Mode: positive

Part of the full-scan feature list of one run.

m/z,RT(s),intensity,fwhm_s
611.167,1028,4.7e1,13
603.523,1028,1.4e2,13
563.513,1028,1.2e2,5
658.605,1028,1.1e2,4
652.645,1028,1.1e2,7
415.291,1028,1.0e2,14
663.626,1028,9.0e1,5
369.313,1028,5.5e1,4
577.379,1028,5.4e1,8
789.580,1028,5.2e1,5
458.353,1028,4.3e1,4
431.322,1028,4.2e1,6
624.613,1029,1.3e2,8
598.508,1029,1.3e2,4
575.506,1029,1.2e2,18
600.524,1029,1.2e2,6
450.385,1029,1.1e2,24
664.644,1029,1.1e2,8
429.307,1029,8.4e1,6
291.247,1029,4.9e1,13
322.292,1029,4.2e1,8
824.675,1029,4.1e1,3
507.444,1029,1.3e2,22
519.436,1029,1.2e2,7
504.435,1029,1.2e2,5
449.369,1029,1.1e2,45
422.356,1029,8.0e1,28
402.285,1029,5.9e1,7
717.532,1029,5.7e1,6
511.380,1029,4.9e1,4
431.313,1029,4.9e1,7
215.126,1029,4.4e1,5
358.253,1029,4.1e1,5
644.583,1030,1.4e2,17
530.430,1030,1.3e2,6
543.430,1030,1.2e2,13
515.403,1030,1.1e2,10
760.186,1030,6.7e1,8
484.479,1030,6.4e1,12
749.523,1030,5.6e1,5
384.341,1030,5.1e1,5
500.493,1030,4.3e1,4
464.401,1030,1.2e2,48
584.485,1030,1.2e2,3
567.542,1030,1.2e2,17
559.461,1030,1.2e2,9
533.459,1030,1.1e2,12
627.511,1030,9.9e1,6
102.089,1030,7.2e1,13
666.660,1030,6.4e1,4
412.373,1030,4.9e1,11
531.437,1031,1.3e2,4
659.496,1031,8.0e1,4
555.545,1031,6.8e1,9
754.633,1031,6.6e1,6
457.331,1031,5.1e1,6
517.416,1031,1.4e2,26
525.494,1031,1.2e2,34
712.598,1031,9.8e1,9
497.467,1031,8.0e1,3
103.957,1031,3.7e1,14
519.441,1032,1.3e2,2
476.402,1032,1.1e2,47
393.307,1032,9.9e1,10
439.380,1032,9.6e1,15
425.366,1032,9.2e1,24
420.327,1032,9.0e1,14
696.605,1032,8.5e1,5
730.671,1032,7.2e1,5
500.401,1032,7.1e1,4
737.560,1032,6.5e1,4
369.304,1032,4.5e1,7
359.226,1032,4.1e1,4
558.470,1033,1.4e2,32
557.441,1033,1.3e2,22
680.459,1033,1.2e2,5
641.524,1033,9.2e1,6
740.612,1033,8.5e1,2
486.383,1033,7.6e1,5
460.365,1033,7.6e1,10
745.555,1033,6.5e1,9
598.601,1033,5.8e1,3
824.672,1033,4.9e1,6
718.513,1033,3.8e1,5
709.487,1033,1.2e2,7
731.479,1033,1.1e2,6
273.164,1033,1.1e2,18
685.411,1033,1.0e2,6
449.360,1033,9.9e1,4
691.637,1033,9.1e1,3
408.343,1033,8.5e1,10
501.387,1033,8.1e1,6
677.626,1033,7.7e1,9
766.515,1033,7.3e1,4
681.454,1033,6.2e1,4
418.324,1033,4.5e1,4
654.571,1034,1.1e2,5
473.355,1034,1.1e2,17
747.515,1034,1.0e2,5
541.430,1034,8.9e1,3
